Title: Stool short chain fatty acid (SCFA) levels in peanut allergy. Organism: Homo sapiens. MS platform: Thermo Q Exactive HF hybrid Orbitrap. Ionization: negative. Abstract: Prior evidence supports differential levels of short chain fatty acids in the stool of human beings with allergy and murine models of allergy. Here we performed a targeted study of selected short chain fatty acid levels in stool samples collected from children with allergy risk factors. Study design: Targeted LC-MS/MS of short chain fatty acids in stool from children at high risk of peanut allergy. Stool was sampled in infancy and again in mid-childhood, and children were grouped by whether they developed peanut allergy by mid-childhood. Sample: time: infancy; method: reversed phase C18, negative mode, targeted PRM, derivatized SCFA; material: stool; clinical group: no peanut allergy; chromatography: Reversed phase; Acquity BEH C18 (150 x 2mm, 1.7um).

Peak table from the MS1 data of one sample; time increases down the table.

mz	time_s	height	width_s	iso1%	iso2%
293.885	349	2.0e4	65	-	-
199.899	349	1.6e4	2	-	-
356.831	349	1.6e4	66	-	-
155.045	349	1.5e4	67	-	-
321.904	349	1.0e4	30	-	-
333.895	349	8.6e3	33	-	-
228.994	349	7.5e3	10	-	-
475.860	349	6.9e3	2	-	-
389.892	349	6.8e3	8	-	-
463.897	349	5.2e3	5	-	-
286.970	349	1.8e4	63	-	-
305.918	349	1.6e4	135	-	-
151.012	349	1.1e4	27	-	-
355.894	349	7.0e3	4	-	-
362.941	349	5.6e3	2	-	-
180.812	349	9.5e3	6	-	-
237.898	349	9.3e3	31	-	-
254.927	349	7.6e3	29	-	-
355.856	349	5.9e3	1	-	-
158.014	349	5.8e3	2	-	-
378.846	349	5.6e3	2	-	-
177.952	349	5.4e3	2	-	-
284.955	349	4.8e3	3	-	-
157.086	350	1.2e4	65	-	-
309.880	350	1.1e4	9	-	-
390.875	350	8.3e3	13	-	-
411.882	350	7.7e3	2	-	-
160.962	350	6.1e3	7	-	-
481.877	350	5.0e3	4	-	-
156.915	350	5.0e3	2	-	-
352.873	350	1.0e4	4	-	-
417.926	350	7.6e3	30	-	-
204.937	350	7.1e3	63	-	-
235.963	350	6.8e3	32	-	-
297.828	350	6.5e3	29	-	-
240.929	350	2.5e4	139	-	-
443.832	350	1.4e4	35	-	-
183.913	350	7.3e3	23	-	-
363.876	350	5.9e3	1	-	-
166.013	350	5.6e3	11	-	-
374.907	351	1.6e4	97	-	-
276.922	351	7.6e3	8	-	-
232.998	351	7.4e3	28	-	-
200.919	351	6.7e3	2	-	-
185.043	351	5.8e3	3	-	-
290.972	351	5.5e3	5	-	-
152.925	351	5.5e3	3	-	-
167.071	351	4.8e3	3	-	-
370.887	351	1.4e4	9	-	-
350.859	351	1.3e4	19	-	-
283.947	351	7.9e3	34	-	-
489.872	351	6.3e3	16	-	-
168.920	351	6.2e3	3	-	-
168.905	351	6.2e3	1	-	-
270.949	351	6.1e3	3	-	-
259.916	351	5.7e3	2	-	-
212.984	351	5.5e3	2	-	-
482.813	351	6.3e3	7	-	-
308.908	351	5.8e3	2	-	-
266.910	351	5.3e3	7	-	-
196.885	351	1.1e4	35	-	-
159.893	351	7.5e3	58	-	-
316.888	352	1.2e4	18	-	-
416.848	352	7.9e3	44	-	-
240.925	352	7.7e3	4	-	-
414.891	352	5.3e3	3	-	-
272.945	352	5.0e3	2	-	-
154.927	352	1.1e4	44	-	-
168.905	352	8.3e3	2	-	-
190.881	352	6.6e3	12	-	-
418.847	352	6.6e3	17	-	-
242.876	352	6.5e3	6	-	-
209.919	352	6.1e3	4	-	-
226.871	352	6.0e3	5	-	-
189.870	352	5.9e3	2	-	-
210.929	352	4.9e3	3	-	-
199.899	352	1.1e4	4	-	-
171.019	352	9.7e3	3	-	-
429.860	352	9.3e3	39	-	-
155.071	352	7.9e3	3	-	-
295.882	352	7.6e3	54	-	-
189.017	352	6.9e3	35	-	-
240.903	352	5.9e3	2	-	-
361.873	352	2.4e4	71	-	-
351.095	352	8.1e3	3	-	-
392.781	352	7.6e3	58	-	-
434.875	352	5.5e3	3	-	-
302.900	353	2.3e4	237	-	-
222.962	353	9.3e3	19	-	-
228.979	353	7.1e3	12	-	-
316.897	353	7.1e3	37	-	-
368.085	353	6.4e3	3	-	-
169.011	353	5.4e3	9	-	-
438.875	353	5.3e3	4	-	-
217.108	353	5.3e3	2	-	-
250.888	353	5.2e3	2	-	-
296.948	353	5.0e3	1	-	-
174.996	353	2.3e4	14	-	-
190.975	353	7.2e3	5	-	-
193.926	353	6.5e3	12	-	-
359.853	353	4.9e3	2	-	-
235.990	353	1.7e4	15	-	-
343.868	353	1.3e4	68	-	-
399.921	353	1.2e4	65	-	-
252.099	353	1.2e4	3	-	-
181.016	353	1.2e4	25	-	-
189.053	353	5.4e3	7	-	-
360.975	353	5.2e3	2	-	-
300.920	354	6.8e3	6	-	-
356.941	354	6.1e3	9	-	-
220.913	354	5.8e3	3	-	-
475.861	354	5.7e3	4	-	-
325.907	354	5.4e3	5	-	-
303.950	354	5.2e3	1	-	-
396.882	354	6.5e3	6	-	-
155.873	354	6.0e3	3	-	-
177.952	354	5.6e3	4	-	-
492.807	354	6.3e3	8	-	-
284.955	354	6.2e3	5	-	-
232.925	354	5.9e3	3	-	-
180.931	354	7.7e3	2	-	-
187.934	354	6.4e3	18	-	-
189.870	354	5.8e3	4	-	-
330.900	355	1.2e4	43	-	-
327.907	355	7.4e3	3	-	-
199.002	355	5.9e3	12	-	-
174.933	355	5.3e3	10	-	-
187.873	355	9.7e3	28	-	-
199.899	355	1.2e4	5	-	-
322.914	355	5.4e3	2	-	-
189.858	355	5.3e3	4	-	-
284.932	355	5.1e3	4	-	-
170.833	355	5.9e3	4	-	-
287.913	355	5.1e3	4	-	-
309.857	356	9.9e3	41	-	-
180.812	356	8.5e3	8	-	-
219.863	356	7.5e3	10	-	-
178.994	356	6.1e3	3	-	-
414.891	356	5.7e3	3	-	-
249.905	356	5.2e3	2	-	-
375.106	357	7.2e3	3	-	-
363.876	357	5.1e3	14	-	-
174.914	357	2.3e4	4	-	-
235.862	357	1.5e4	6	-	-
405.067	357	1.1e4	3	-	-
155.071	357	6.1e3	23	-	-
188.887	357	5.7e3	26	-	-
343.894	358	9.1e3	44	-	-
244.940	358	7.8e3	61	-	-
168.948	358	4.9e3	2	-	-
207.837	358	2.3e4	63	-	-
241.892	358	1.8e4	65	-	-
200.997	358	1.8e4	4	-	-
411.882	358	4.8e3	1	-	-
209.834	358	1.0e4	11	-	-
180.813	358	8.2e3	3	-	-
184.889	358	5.4e3	15	-	-
289.891	358	4.8e3	4	-	-
308.899	358	5.6e3	6	-	-
265.851	359	1.3e4	30	-	-
156.894	359	6.4e3	18	-	-
156.915	359	5.2e3	5	-	-
377.844	359	4.9e3	4	-	-
339.911	359	1.0e4	4	-	-
366.931	359	7.6e3	34	-	-
300.932	359	7.3e3	49	-	-
278.971	359	5.3e3	9	-	-
168.905	359	7.1e3	7	-	-
265.911	359	5.0e3	4	-	-
293.126	359	1.3e4	3	-	-
498.222	359	7.6e3	7	-	-
180.931	359	7.6e3	2	-	-
363.890	359	5.9e3	4	-	-
181.947	359	5.5e3	5	-	-
228.994	359	5.3e3	2	-	-
169.011	359	5.0e3	2	-	-
255.951	360	1.4e4	68	-	-
224.913	360	1.1e4	64	-	-
430.863	360	8.7e3	64	-	-
356.122	360	7.5e3	3	-	-
283.930	360	6.0e3	12	-	-
411.882	360	5.0e3	9	-	-
284.089	360	5.0e3	2	-	-
267.848	360	9.5e3	48	-	-
492.807	360	6.6e3	9	-	-
320.865	360	5.8e3	11	-	-
376.886	360	5.4e3	4	-	-
174.997	360	2.4e4	6	-	-
199.899	360	1.5e4	4	-	-
181.016	360	1.1e4	5	-	-
207.984	360	8.2e3	15	-	-
180.813	360	7.0e3	1	-	-
243.011	360	6.4e3	14	-	-
287.913	360	5.8e3	4	-	-
244.888	360	5.5e3	3	-	-
369.922	360	5.5e3	12	-	-
360.132	360	1.6e4	3	-	-
410.813	360	7.5e3	4	-	-
177.952	360	5.1e3	3	-	-
153.981	360	4.8e3	8	-	-
